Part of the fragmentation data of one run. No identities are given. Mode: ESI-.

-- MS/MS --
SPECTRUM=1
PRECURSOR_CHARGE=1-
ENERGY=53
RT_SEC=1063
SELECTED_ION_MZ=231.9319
"M/Z","rel_int"
"54.9278","14"
"61.9884","100"
"86.9892","19"
"86.9955","20"
"91.9891","30"
"99.9266","27"

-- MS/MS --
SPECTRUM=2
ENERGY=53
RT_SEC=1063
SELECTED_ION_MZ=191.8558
"M/Z","rel_int"
"61.9883","100"
"64.9830","15"
"91.9923","16"
"145.8635","58"
"163.8742","38"
"186.8805","21"

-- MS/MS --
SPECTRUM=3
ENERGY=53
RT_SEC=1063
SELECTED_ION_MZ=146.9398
"M/Z","rel_int"
"61.9883","100"

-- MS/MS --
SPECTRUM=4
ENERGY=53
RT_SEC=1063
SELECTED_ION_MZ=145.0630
"M/Z","rel_int"
"50.7374","76"
"70.1023","95"
"104.5652","94"
"113.2360","95"
"115.9932","85"
"129.5365","100"

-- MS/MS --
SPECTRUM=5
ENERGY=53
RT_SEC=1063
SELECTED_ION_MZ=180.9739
"M/Z","rel_int"
"91.9907","81"
"92.9211","100"

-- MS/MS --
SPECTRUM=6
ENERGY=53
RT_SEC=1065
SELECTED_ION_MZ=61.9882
"M/Z","rel_int"
"61.9883","100"

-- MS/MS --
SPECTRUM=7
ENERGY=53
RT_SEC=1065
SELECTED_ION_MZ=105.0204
"M/Z","rel_int"
"59.0139","100"
"68.0860","9"
"74.2986","9"
"76.8189","10"
"78.4242","10"
"90.5887","10"
"105.0210","9"

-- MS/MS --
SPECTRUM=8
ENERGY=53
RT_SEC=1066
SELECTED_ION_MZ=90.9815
"M/Z","rel_int"
"57.7681","75"
"59.6653","84"
"64.1542","91"
"65.6840","70"
"72.6027","72"
"77.7538","100"
"87.1214","79"

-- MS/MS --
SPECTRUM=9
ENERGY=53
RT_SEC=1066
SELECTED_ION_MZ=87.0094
"M/Z","rel_int"
"50.7118","42"
"51.2239","54"
"51.6496","42"
"53.6347","45"
"56.2982","48"
"56.9056","45"
"87.0095","100"

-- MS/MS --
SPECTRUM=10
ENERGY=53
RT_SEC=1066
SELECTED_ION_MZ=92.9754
"M/Z","rel_int"
"52.2652","100"

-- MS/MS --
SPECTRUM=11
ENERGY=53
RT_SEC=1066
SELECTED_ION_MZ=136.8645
"M/Z","rel_int"
"54.8326","19"
"86.9721","23"
"93.0355","41"
"110.3148","26"
"136.8638","100"

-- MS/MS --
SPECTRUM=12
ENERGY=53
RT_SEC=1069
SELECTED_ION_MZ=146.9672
"M/Z","rel_int"
"61.9883","100"

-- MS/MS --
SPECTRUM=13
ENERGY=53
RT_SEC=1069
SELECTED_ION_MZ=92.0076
"M/Z","rel_int"
"59.3028","100"
"62.0568","85"
"69.4464","86"
"85.4569","97"

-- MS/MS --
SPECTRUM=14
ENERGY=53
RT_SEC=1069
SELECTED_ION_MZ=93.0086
"M/Z","rel_int"
"51.9562","76"
"52.7093","78"
"57.1256","89"
"59.0283","81"
"62.8092","90"
"65.3364","99"
"67.6911","89"
"72.8225","91"
"88.3848","100"

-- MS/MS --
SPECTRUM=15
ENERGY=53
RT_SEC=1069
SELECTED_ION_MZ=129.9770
"M/Z","rel_int"
"61.9883","100"

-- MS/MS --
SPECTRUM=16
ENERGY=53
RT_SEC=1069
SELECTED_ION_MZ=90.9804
"M/Z","rel_int"
"53.1153","76"
"60.2432","100"
"61.0068","98"

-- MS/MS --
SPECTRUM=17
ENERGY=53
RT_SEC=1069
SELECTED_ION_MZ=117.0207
"M/Z","rel_int"
"72.0844","24"
"73.0299","100"
"99.9271","40"
"101.0225","24"

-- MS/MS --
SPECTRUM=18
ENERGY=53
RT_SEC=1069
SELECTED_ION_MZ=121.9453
"M/Z","rel_int"
"59.5174","12"
"60.4624","11"
"61.9883","100"
"94.0308","21"

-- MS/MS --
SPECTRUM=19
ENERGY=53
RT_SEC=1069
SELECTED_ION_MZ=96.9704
"M/Z","rel_int"
"78.9594","100"
"79.9578","25"
"86.9207","6"
"91.9895","12"
"96.9706","10"

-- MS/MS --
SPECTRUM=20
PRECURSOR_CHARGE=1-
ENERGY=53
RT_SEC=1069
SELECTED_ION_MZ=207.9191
"M/Z","rel_int"
"61.9391","13"
"61.9883","100"
"91.9925","24"
"136.8670","15"

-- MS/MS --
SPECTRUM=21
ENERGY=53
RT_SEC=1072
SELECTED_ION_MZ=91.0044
"M/Z","rel_int"
"53.4997","93"
"59.8276","100"
"78.3119","82"
"78.4299","90"
"80.7278","83"
"84.7911","84"

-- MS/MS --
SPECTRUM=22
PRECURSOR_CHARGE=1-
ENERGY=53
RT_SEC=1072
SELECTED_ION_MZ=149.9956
"M/Z","rel_int"
"63.3876","43"
"91.9905","94"
"109.0552","50"
"149.9957","100"

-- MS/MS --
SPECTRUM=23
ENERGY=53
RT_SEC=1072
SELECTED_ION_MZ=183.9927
"M/Z","rel_int"
"68.9958","100"
"69.9993","52"
"75.9990","7"
"112.0465","7"
"112.9874","8"
"113.9904","20"
"121.1231","7"
"129.0955","6"
"134.9580","7"
"154.1248","8"

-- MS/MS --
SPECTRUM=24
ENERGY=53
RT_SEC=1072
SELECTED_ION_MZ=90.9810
"M/Z","rel_int"
"51.5041","75"
"60.1992","88"
"60.9092","94"
"61.8027","81"
"67.9003","100"

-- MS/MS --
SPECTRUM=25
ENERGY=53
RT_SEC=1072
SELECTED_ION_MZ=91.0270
"M/Z","rel_int"
"54.6532","100"

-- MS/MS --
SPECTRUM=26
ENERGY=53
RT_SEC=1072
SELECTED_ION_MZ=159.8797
"M/Z","rel_int"
"61.9883","100"
"62.8873","7"
"77.0212","9"
"91.9916","11"
"139.9763","9"
"141.8693","27"
"159.8802","15"

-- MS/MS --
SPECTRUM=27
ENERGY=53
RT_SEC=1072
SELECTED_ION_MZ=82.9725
"M/Z","rel_int"
"52.5417","78"
"55.8545","90"
"58.7409","100"
"59.7039","91"
"65.3197","100"
"67.1086","81"

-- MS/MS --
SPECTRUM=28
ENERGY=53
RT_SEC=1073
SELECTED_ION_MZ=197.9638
"M/Z","rel_int"
"53.4186","4"
"54.1908","4"
"58.1518","5"
"58.4981","5"
"61.9884","100"
"68.9959","15"
"74.7028","5"
"88.6977","5"

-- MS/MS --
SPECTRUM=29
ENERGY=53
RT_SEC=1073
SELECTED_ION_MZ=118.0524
"M/Z","rel_int"
"60.2173","59"
"74.0251","57"
"75.7785","59"
"82.3807","56"
"91.9910","100"
"93.0918","58"

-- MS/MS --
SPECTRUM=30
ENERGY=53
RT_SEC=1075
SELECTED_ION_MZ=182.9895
"M/Z","rel_int"
"68.9958","100"
"112.9871","25"

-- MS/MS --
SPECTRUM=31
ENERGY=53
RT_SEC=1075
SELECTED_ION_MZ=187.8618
"M/Z","rel_int"
"61.9884","100"
"141.8694","62"
"159.8798","44"
"187.8624","7"

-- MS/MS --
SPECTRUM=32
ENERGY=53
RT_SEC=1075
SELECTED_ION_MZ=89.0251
"M/Z","rel_int"
"51.1899","2"
"89.0251","100"

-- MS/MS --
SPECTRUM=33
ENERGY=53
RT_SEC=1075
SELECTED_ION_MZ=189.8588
"M/Z","rel_int"
"61.9883","100"
"143.8664","59"
"161.8768","39"
"189.8590","5"

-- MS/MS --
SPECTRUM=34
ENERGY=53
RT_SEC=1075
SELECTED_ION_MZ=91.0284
"M/Z","rel_int"
"56.6117","100"
"59.8930","85"
"84.0506","98"

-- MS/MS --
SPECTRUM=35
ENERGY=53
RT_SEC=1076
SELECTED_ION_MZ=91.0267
"M/Z","rel_int"
"53.3955","80"
"83.4149","85"
"88.2268","100"

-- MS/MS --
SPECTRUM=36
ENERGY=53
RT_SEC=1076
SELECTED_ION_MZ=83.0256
"M/Z","rel_int"
"51.9540","18"
"53.2363","16"
"57.5958","17"
"65.4313","21"
"71.4950","18"
"83.0257","100"

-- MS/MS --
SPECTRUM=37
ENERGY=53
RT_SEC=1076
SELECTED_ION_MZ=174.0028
"M/Z","rel_int"
"53.0002","6"
"61.9884","100"
"91.9889","11"
"154.0558","8"

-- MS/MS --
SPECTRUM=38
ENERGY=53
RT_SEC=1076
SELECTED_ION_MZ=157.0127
"M/Z","rel_int"
"62.9214","30"
"89.0250","100"
"142.1067","41"
"144.8130","34"

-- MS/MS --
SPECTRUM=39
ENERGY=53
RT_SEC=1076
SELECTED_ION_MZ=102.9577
"M/Z","rel_int"
"58.7197","65"
"60.0544","81"
"61.9884","75"
"71.4990","77"
"79.7846","84"
"80.0054","100"

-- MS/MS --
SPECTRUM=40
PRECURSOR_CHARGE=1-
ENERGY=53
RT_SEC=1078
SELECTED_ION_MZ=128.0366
"M/Z","rel_int"
"67.9337","15"
"85.1023","14"
"91.9909","18"
"92.0695","16"
"128.0368","100"

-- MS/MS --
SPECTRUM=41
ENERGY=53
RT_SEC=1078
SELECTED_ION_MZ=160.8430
"M/Z","rel_int"
"60.6380","9"
"62.4071","9"
"76.6863","9"
"87.7350","9"
"91.9916","18"
"103.0450","9"
"160.8433","100"

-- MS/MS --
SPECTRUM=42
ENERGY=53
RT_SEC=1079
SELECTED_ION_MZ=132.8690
"M/Z","rel_int"
"68.9957","51"
"71.0141","30"
"91.9926","20"
"112.9870","12"
"115.0053","33"
"132.8692","100"

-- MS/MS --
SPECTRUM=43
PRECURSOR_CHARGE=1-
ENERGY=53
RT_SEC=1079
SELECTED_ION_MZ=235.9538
"M/Z","rel_int"
"61.9883","100"

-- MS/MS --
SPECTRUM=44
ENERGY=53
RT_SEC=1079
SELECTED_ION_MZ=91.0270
"M/Z","rel_int"
"50.0823","92"
"55.7856","90"
"61.4433","86"
"71.9058","75"
"80.2537","86"
"89.3783","100"

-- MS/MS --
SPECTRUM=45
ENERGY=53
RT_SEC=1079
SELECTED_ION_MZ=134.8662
"M/Z","rel_int"
"65.0146","33"
"66.0097","14"
"89.0250","29"
"92.0261","78"
"134.8670","100"

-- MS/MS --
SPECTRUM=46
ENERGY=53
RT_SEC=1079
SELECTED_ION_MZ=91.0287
"M/Z","rel_int"
"57.1691","97"
"57.8769","88"
"58.6787","100"
"68.7998","96"
"72.9934","100"

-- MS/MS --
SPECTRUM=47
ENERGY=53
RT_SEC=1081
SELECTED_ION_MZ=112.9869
"M/Z","rel_int"
"68.9958","100"

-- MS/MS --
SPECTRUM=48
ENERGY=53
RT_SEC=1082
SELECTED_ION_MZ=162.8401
"M/Z","rel_int"
"61.9884","39"
"115.9677","9"
"119.0190","9"
"155.8270","8"
"162.8405","100"

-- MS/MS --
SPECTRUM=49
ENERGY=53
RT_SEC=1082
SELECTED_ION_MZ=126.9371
"M/Z","rel_int"
"50.5883","7"
"52.5158","7"
"55.5753","6"
"59.4592","7"
"72.2788","8"
"82.9466","100"
"83.5705","8"
"87.7708","7"
"90.2256","8"
"97.8941","7"
"105.5492","8"
"111.4435","7"
"123.6473","7"

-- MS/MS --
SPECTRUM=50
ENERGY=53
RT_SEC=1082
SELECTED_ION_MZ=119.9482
"M/Z","rel_int"
"61.9883","100"
"63.7098","5"
"63.7448","5"
"69.0518","5"
"69.2800","6"
"81.8715","6"
"90.3265","6"

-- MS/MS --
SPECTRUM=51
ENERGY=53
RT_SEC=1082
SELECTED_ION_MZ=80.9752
"M/Z","rel_int"
"50.1590","92"
"60.1045","81"
"60.2005","92"
"61.5216","100"
"65.4980","88"
"66.6566","97"
"69.0469","91"

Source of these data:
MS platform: Thermo Q Exactive Orbitrap
Study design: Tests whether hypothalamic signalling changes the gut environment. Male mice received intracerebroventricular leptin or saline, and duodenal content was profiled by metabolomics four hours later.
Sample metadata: run type: pooled QC; chromatography: HILIC; Merck SeQuant ZIC-HILIC (150 x 2.1 mm, 5 µm); sample source: Quality Control; material: Duodenum; treatment group: Quality Control
Title: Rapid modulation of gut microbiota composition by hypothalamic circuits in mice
